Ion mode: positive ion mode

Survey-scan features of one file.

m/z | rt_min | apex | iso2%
860.535 | 3.98 | 7.0e4 | -
650.663 | 3.98 | 6.4e4 | -
523.740 | 3.98 | 4.9e4 | -
524.726 | 3.98 | 4.1e4 | -
524.527 | 3.98 | 3.9e4 | -
523.937 | 3.98 | 3.8e4 | -
523.534 | 3.98 | 3.8e4 | -
645.904 | 3.98 | 3.8e4 | -
862.188 | 3.98 | 3.6e4 | -
651.904 | 3.98 | 3.3e4 | -
524.930 | 3.98 | 3.3e4 | -
645.653 | 3.98 | 2.7e4 | -
520.330 | 3.98 | 2.1e4 | -
525.720 | 3.98 | 2.1e4 | -
520.130 | 3.98 | 1.8e4 | -
525.522 | 3.98 | 1.7e4 | -
520.532 | 3.98 | 1.7e4 | -
525.923 | 3.98 | 1.4e4 | -
521.121 | 3.98 | 1.3e4 | -
647.143 | 3.98 | 1.2e4 | -
637.389 | 3.98 | 1.1e4 | -
646.408 | 3.98 | 9.9e3 | -
526.717 | 3.98 | 7.4e3 | -
513.515 | 3.98 | 7.1e3 | -
536.926 | 3.98 | 6.5e3 | -
515.512 | 3.98 | 6.1e3 | -
521.721 | 3.98 | 5.5e3 | -
526.516 | 3.98 | 5.3e3 | -
633.131 | 3.98 | 4.9e3 | -
868.178 | 3.98 | 4.9e3 | -
526.123 | 3.98 | 4.8e3 | -
533.534 | 3.99 | 7.1e4 | -
532.340 | 3.99 | 5.9e4 | -
533.734 | 3.99 | 4.6e4 | -
662.910 | 3.99 | 4.1e4 | -
652.649 | 3.99 | 3.4e4 | -
528.936 | 3.99 | 2.6e4 | -
529.337 | 3.99 | 2.2e4 | -
533.933 | 3.99 | 2.0e4 | -
529.925 | 3.99 | 1.9e4 | -
521.321 | 3.99 | 1.5e4 | -
658.152 | 3.99 | 1.3e4 | -
533.141 | 3.99 | 1.1e4 | -
666.642 | 3.99 | 1.0e4 | -
545.730 | 3.99 | 9.4e3 | -
545.927 | 3.99 | 8.8e3 | -
546.129 | 3.99 | 8.1e3 | -
863.841 | 3.99 | 7.9e3 | -
677.900 | 3.99 | 7.8e3 | -
653.881 | 3.99 | 7.3e3 | -
655.133 | 3.99 | 6.7e3 | -
530.529 | 3.99 | 6.7e3 | -
637.139 | 3.99 | 6.6e3 | -
653.630 | 3.99 | 6.1e3 | -
882.852 | 3.99 | 6.1e3 | -
644.390 | 3.99 | 5.7e3 | -
869.878 | 3.99 | 5.2e3 | -
867.511 | 3.99 | 4.9e3 | -
533.332 | 3.99 | 6.0e4 | -
532.744 | 3.99 | 5.4e4 | -
876.865 | 3.99 | 4.8e4 | -
656.911 | 3.99 | 4.7e4 | -
663.653 | 3.99 | 3.9e4 | -
529.138 | 3.99 | 3.4e4 | -
534.530 | 3.99 | 3.3e4 | -
663.906 | 3.99 | 2.9e4 | -
656.660 | 3.99 | 2.8e4 | -
532.944 | 3.99 | 2.6e4 | -
530.128 | 3.99 | 2.5e4 | -
530.326 | 3.99 | 1.5e4 | -
657.413 | 3.99 | 1.3e4 | -
648.397 | 3.99 | 1.3e4 | -
878.520 | 3.99 | 1.3e4 | -
657.899 | 3.99 | 1.2e4 | -
529.537 | 3.99 | 1.2e4 | -
554.932 | 3.99 | 1.1e4 | -
882.520 | 3.99 | 9.7e3 | -
666.391 | 3.99 | 9.6e3 | -
535.521 | 3.99 | 9.2e3 | -
648.147 | 3.99 | 8.6e3 | -
524.321 | 3.99 | 8.4e3 | -
534.132 | 3.99 | 7.9e3 | -
678.392 | 3.99 | 7.7e3 | -
664.884 | 3.99 | 7.7e3 | -
664.636 | 3.99 | 7.3e3 | -
644.140 | 3.99 | 6.1e3 | -
896.860 | 3.99 | 5.6e3 | -
678.146 | 3.99 | 5.1e3 | -
542.539 | 4.00 | 7.2e4 | -
891.540 | 4.00 | 5.9e4 | -
667.917 | 4.00 | 5.0e4 | -
537.942 | 4.00 | 4.8e4 | -
673.915 | 4.00 | 4.7e4 | -
541.748 | 4.00 | 4.2e4 | -
543.132 | 4.00 | 3.6e4 | -
667.667 | 4.00 | 3.5e4 | -
538.144 | 4.00 | 3.5e4 | -
537.741 | 4.00 | 3.2e4 | -
538.932 | 4.00 | 3.1e4 | -
542.739 | 4.00 | 3.1e4 | -
538.731 | 4.00 | 2.3e4 | -
539.133 | 4.00 | 2.0e4 | -
541.948 | 4.00 | 1.7e4 | -
538.343 | 4.00 | 1.7e4 | -
668.421 | 4.00 | 1.6e4 | -
893.194 | 4.00 | 1.6e4 | -
669.158 | 4.00 | 1.6e4 | -
554.732 | 4.00 | 1.4e4 | -
668.905 | 4.00 | 1.3e4 | -
542.939 | 4.00 | 1.3e4 | -
554.535 | 4.00 | 1.1e4 | -
659.153 | 4.00 | 1.1e4 | -
539.333 | 4.00 | 9.8e3 | -
655.395 | 4.00 | 7.2e3 | -
884.889 | 4.00 | 7.1e3 | -
527.925 | 4.00 | 6.6e3 | -
880.168 | 4.00 | 6.1e3 | -
518.918 | 4.00 | 5.3e3 | -
906.216 | 4.00 | 7.1e4 | -
678.923 | 4.00 | 6.8e4 | -
550.555 | 4.00 | 6.5e4 | -
684.920 | 4.00 | 5.4e4 | -
674.662 | 4.00 | 5.1e4 | -
551.545 | 4.00 | 4.9e4 | -
546.949 | 4.00 | 4.7e4 | -
543.334 | 4.00 | 4.7e4 | -
546.546 | 4.00 | 4.3e4 | -
678.673 | 4.00 | 3.8e4 | -
674.911 | 4.00 | 3.5e4 | -
547.536 | 4.00 | 3.2e4 | -
547.938 | 4.00 | 2.8e4 | -
547.149 | 4.00 | 2.2e4 | -
563.538 | 4.00 | 2.0e4 | -
907.871 | 4.00 | 1.9e4 | -
563.340 | 4.00 | 1.7e4 | -
659.402 | 4.00 | 1.5e4 | -
677.399 | 4.00 | 1.5e4 | -
551.741 | 4.00 | 1.4e4 | -
544.328 | 4.00 | 1.3e4 | -
677.148 | 4.00 | 1.1e4 | -
675.893 | 4.00 | 1.1e4 | -
688.905 | 4.00 | 1.1e4 | -
675.644 | 4.00 | 1.0e4 | -
527.725 | 4.00 | 9.3e3 | -
911.535 | 4.00 | 9.1e3 | -
536.729 | 4.00 | 8.6e3 | -
553.320 | 4.00 | 8.5e3 | -
895.509 | 4.00 | 7.9e3 | -
899.897 | 4.00 | 6.6e3 | -
543.914 | 4.00 | 5.1e3 | -
920.890 | 4.01 | 7.5e4 | -
695.929 | 4.01 | 6.4e4 | -
560.348 | 4.01 | 6.3e4 | -
685.666 | 4.01 | 5.5e4 | -
547.736 | 4.01 | 4.2e4 | -
556.342 | 4.01 | 3.6e4 | -
572.344 | 4.01 | 2.6e4 | -
560.549 | 4.01 | 2.3e4 | -
670.410 | 4.01 | 2.1e4 | -
688.152 | 4.01 | 1.9e4 | -
680.164 | 4.01 | 1.7e4 | -
909.848 | 4.01 | 1.6e4 | -
699.911 | 4.01 | 1.4e4 | -
686.898 | 4.01 | 1.4e4 | -
552.921 | 4.01 | 1.4e4 | -
670.662 | 4.01 | 1.2e4 | -
910.181 | 4.01 | 1.1e4 | -
913.902 | 4.01 | 9.7e3 | -
139.987 | 4.01 | 8.8e3 | -
696.677 | 4.02 | 6.5e4 | -
555.753 | 4.02 | 5.9e4 | -
689.929 | 4.02 | 5.9e4 | -
555.348 | 4.02 | 5.3e4 | -
556.544 | 4.02 | 4.8e4 | -
689.681 | 4.02 | 3.7e4 | -
559.554 | 4.02 | 3.2e4 | -
555.954 | 4.02 | 2.9e4 | -
569.352 | 4.02 | 2.8e4 | -
922.870 | 4.02 | 2.4e4 | -
561.342 | 4.02 | 2.0e4 | -
697.178 | 4.02 | 1.8e4 | -
545.335 | 4.02 | 1.8e4 | -
702.428 | 4.02 | 1.7e4 | -
924.198 | 4.02 | 1.6e4 | -
681.418 | 4.02 | 1.5e4 | -
697.657 | 4.02 | 1.4e4 | -
564.927 | 4.02 | 1.4e4 | -
926.544 | 4.02 | 1.4e4 | -
928.918 | 4.02 | 1.1e4 | -
681.668 | 4.02 | 1.1e4 | -
706.935 | 4.03 | 7.6e4 | -
707.680 | 4.03 | 7.5e4 | -
572.961 | 4.03 | 7.5e4 | -
564.158 | 4.03 | 6.9e4 | -
569.948 | 4.03 | 6.8e4 | -
565.346 | 4.03 | 5.9e4 | -
565.148 | 4.03 | 4.5e4 | -
565.550 | 4.03 | 4.5e4 | -
700.687 | 4.03 | 4.4e4 | -
568.360 | 4.03 | 4.3e4 | -
573.563 | 4.03 | 3.9e4 | -
564.759 | 4.03 | 3.6e4 | -
953.873 | 4.03 | 3.1e4 | -
578.159 | 4.03 | 3.1e4 | -
580.953 | 4.03 | 2.9e4 | -
581.150 | 4.03 | 2.9e4 | -
701.436 | 4.03 | 2.7e4 | -
710.164 | 4.03 | 2.6e4 | -
710.411 | 4.03 | 2.5e4 | -
708.180 | 4.03 | 2.5e4 | -
699.411 | 4.03 | 2.2e4 | -
557.743 | 4.03 | 2.2e4 | -
937.225 | 4.03 | 2.2e4 | -
570.529 | 4.03 | 2.2e4 | -
708.912 | 4.03 | 2.1e4 | -
574.557 | 4.03 | 2.0e4 | -
699.155 | 4.03 | 1.9e4 | -
570.930 | 4.03 | 1.9e4 | -
938.862 | 4.03 | 1.8e4 | -
708.661 | 4.03 | 1.6e4 | -
943.580 | 4.03 | 1.6e4 | -
697.906 | 4.03 | 1.4e4 | -
570.329 | 4.03 | 1.3e4 | -
711.944 | 4.03 | 7.1e4 | -
574.152 | 4.03 | 7.0e4 | -
577.166 | 4.03 | 5.3e4 | -
574.353 | 4.03 | 4.9e4 | -
573.953 | 4.03 | 4.4e4 | -
711.692 | 4.03 | 4.2e4 | -
721.422 | 4.03 | 3.3e4 | -
562.945 | 4.03 | 3.3e4 | -
721.168 | 4.03 | 3.2e4 | -
732.680 | 4.03 | 2.8e4 | -
563.148 | 4.03 | 2.5e4 | -
712.444 | 4.03 | 2.5e4 | -
951.895 | 4.03 | 2.4e4 | -
572.149 | 4.03 | 2.3e4 | -
570.730 | 4.03 | 2.3e4 | -
954.209 | 4.03 | 2.2e4 | -
713.181 | 4.03 | 2.2e4 | -
719.916 | 4.03 | 2.2e4 | -
703.429 | 4.03 | 2.1e4 | -
719.670 | 4.03 | 2.1e4 | -
573.731 | 4.03 | 1.6e4 | -
703.680 | 4.03 | 1.5e4 | -
579.134 | 4.03 | 1.3e4 | -
583.159 | 4.04 | 6.3e4 | -
582.756 | 4.04 | 5.5e4 | -
582.367 | 4.04 | 5.2e4 | -
575.156 | 4.04 | 4.9e4 | -
598.759 | 4.04 | 4.6e4 | -
571.749 | 4.04 | 4.2e4 | -
722.699 | 4.04 | 4.1e4 | -
586.965 | 4.04 | 3.9e4 | -
732.427 | 4.04 | 3.5e4 | -
575.356 | 4.04 | 3.4e4 | -
966.901 | 4.04 | 3.1e4 | -
571.951 | 4.04 | 3.0e4 | -
579.548 | 4.04 | 3.0e4 | -
968.552 | 4.04 | 3.0e4 | -
583.358 | 4.04 | 2.7e4 | -
968.882 | 4.04 | 2.5e4 | -
967.232 | 4.04 | 2.3e4 | -
730.926 | 4.04 | 2.2e4 | -
724.442 | 4.04 | 2.0e4 | -
970.572 | 4.04 | 1.9e4 | -
730.677 | 4.04 | 1.8e4 | -
714.689 | 4.04 | 1.7e4 | -
731.918 | 4.04 | 1.7e4 | -
566.748 | 4.04 | 1.4e4 | -
591.561 | 4.04 | 7.5e4 | -
585.971 | 4.04 | 6.0e4 | -
595.768 | 4.04 | 5.5e4 | -
607.368 | 4.04 | 4.1e4 | -
607.764 | 4.04 | 4.0e4 | -
580.755 | 4.04 | 3.4e4 | -
743.433 | 4.04 | 3.3e4 | -
741.203 | 4.04 | 2.8e4 | -
734.459 | 4.04 | 2.8e4 | -
714.436 | 4.04 | 2.8e4 | -
730.190 | 4.04 | 2.6e4 | -
592.163 | 4.04 | 2.6e4 | -
575.556 | 4.04 | 2.1e4 | -
588.543 | 4.04 | 2.0e4 | -
981.241 | 4.04 | 1.9e4 | -
982.891 | 4.04 | 1.9e4 | -
985.246 | 4.04 | 1.8e4 | -
491.637 | 4.04 | 1.4e4 | -
733.956 | 4.05 | 6.8e4 | -
591.964 | 4.05 | 6.1e4 | -
591.173 | 4.05 | 5.7e4 | -
583.960 | 4.05 | 5.2e4 | -
607.564 | 4.05 | 4.6e4 | -
616.370 | 4.05 | 4.6e4 | -
589.561 | 4.05 | 4.3e4 | -
733.702 | 4.05 | 4.0e4 | -
580.556 | 4.05 | 4.0e4 | -
596.947 | 4.05 | 3.9e4 | -
597.147 | 4.05 | 3.8e4 | -
589.760 | 4.05 | 3.4e4 | -
600.971 | 4.05 | 3.1e4 | -
743.187 | 4.05 | 3.1e4 | -
597.347 | 4.05 | 2.7e4 | -
741.933 | 4.05 | 2.5e4 | -
997.899 | 4.05 | 2.1e4 | -
584.361 | 4.05 | 2.0e4 | -
741.682 | 4.05 | 1.9e4 | -
596.746 | 4.05 | 1.7e4 | -
987.607 | 4.05 | 1.5e4 | -
744.962 | 4.05 | 7.5e4 | -
600.368 | 4.05 | 7.3e4 | -
600.772 | 4.05 | 7.3e4 | -
751.705 | 4.05 | 6.9e4 | -
592.765 | 4.05 | 6.2e4 | -
994.270 | 4.05 | 5.9e4 | -
604.572 | 4.05 | 5.1e4 | -
589.361 | 4.05 | 4.9e4 | -
592.965 | 4.05 | 4.8e4 | -
744.710 | 4.05 | 4.4e4 | -
616.173 | 4.05 | 3.9e4 | -
754.443 | 4.05 | 3.2e4 | -
754.189 | 4.05 | 2.8e4 | -
607.951 | 4.05 | 2.7e4 | -
608.950 | 4.05 | 2.6e4 | -
752.206 | 4.05 | 2.5e4 | -
507.313 | 4.05 | 2.5e4 | -
605.552 | 4.05 | 2.3e4 | -
606.352 | 4.05 | 2.1e4 | -
498.807 | 4.05 | 1.8e4 | -
752.689 | 4.05 | 1.6e4 | -
496.141 | 4.05 | 1.5e4 | -
495.972 | 4.05 | 1.5e4 | -
496.974 | 4.05 | 1.5e4 | -
602.348 | 4.05 | 1.4e4 | -
609.176 | 4.06 | 6.7e4 | -
609.573 | 4.06 | 6.6e4 | -
608.784 | 4.06 | 6.5e4 | -
513.655 | 4.06 | 6.5e4 | -
614.178 | 4.06 | 6.4e4 | -
613.378 | 4.06 | 6.2e4 | -
598.167 | 4.06 | 5.6e4 | -
755.968 | 4.06 | 5.5e4 | -
601.770 | 4.06 | 5.2e4 | -
598.367 | 4.06 | 4.7e4 | -
625.175 | 4.06 | 4.7e4 | -
513.822 | 4.06 | 3.8e4 | -
598.568 | 4.06 | 3.6e4 | -
506.314 | 4.06 | 3.6e4 | -
503.309 | 4.06 | 3.5e4 | -
755.716 | 4.06 | 3.4e4 | -
765.449 | 4.06 | 3.2e4 | -
616.756 | 4.06 | 3.0e4 | -
512.997 | 4.06 | 3.0e4 | -
763.207 | 4.06 | 3.0e4 | -
514.314 | 4.06 | 2.9e4 | -
606.151 | 4.06 | 2.8e4 | -
617.759 | 4.06 | 2.8e4 | -
503.476 | 4.06 | 2.4e4 | -
593.164 | 4.06 | 2.4e4 | -
752.939 | 4.06 | 2.2e4 | -
512.830 | 4.06 | 2.2e4 | -
615.156 | 4.06 | 2.0e4 | -
611.154 | 4.06 | 1.7e4 | -
498.639 | 4.06 | 1.6e4 | -
601.568 | 4.06 | 6.8e4 | -
766.975 | 4.06 | 6.5e4 | -
617.979 | 4.06 | 6.5e4 | -
622.185 | 4.06 | 5.5e4 | -
633.981 | 4.06 | 4.6e4 | -
607.173 | 4.06 | 4.1e4 | -
510.814 | 4.06 | 3.8e4 | -
510.646 | 4.06 | 3.7e4 | -
601.970 | 4.06 | 3.4e4 | -
626.562 | 4.06 | 2.8e4 | -
776.458 | 4.06 | 2.8e4 | -
609.774 | 4.06 | 2.8e4 | -
765.195 | 4.06 | 2.5e4 | -
776.202 | 4.06 | 2.3e4 | -
614.953 | 4.06 | 2.2e4 | -
614.355 | 4.06 | 2.2e4 | -
520.991 | 4.07 | 7.5e4 | -
618.382 | 4.07 | 6.6e4 | -
630.991 | 4.07 | 6.4e4 | -
610.577 | 4.07 | 6.2e4 | -
773.717 | 4.07 | 5.7e4 | -
518.154 | 4.07 | 5.3e4 | -
606.969 | 4.07 | 5.2e4 | -
521.821 | 4.07 | 4.9e4 | -
521.651 | 4.07 | 4.9e4 | -
520.168 | 4.07 | 4.9e4 | -
623.576 | 4.07 | 4.5e4 | -
634.371 | 4.07 | 3.6e4 | -
623.359 | 4.07 | 3.4e4 | -
517.503 | 4.07 | 3.4e4 | -
517.329 | 4.07 | 3.3e4 | -
610.778 | 4.07 | 3.2e4 | -
521.326 | 4.07 | 2.9e4 | -
766.723 | 4.07 | 2.8e4 | -
518.985 | 4.07 | 2.5e4 | -
517.160 | 4.07 | 2.4e4 | -
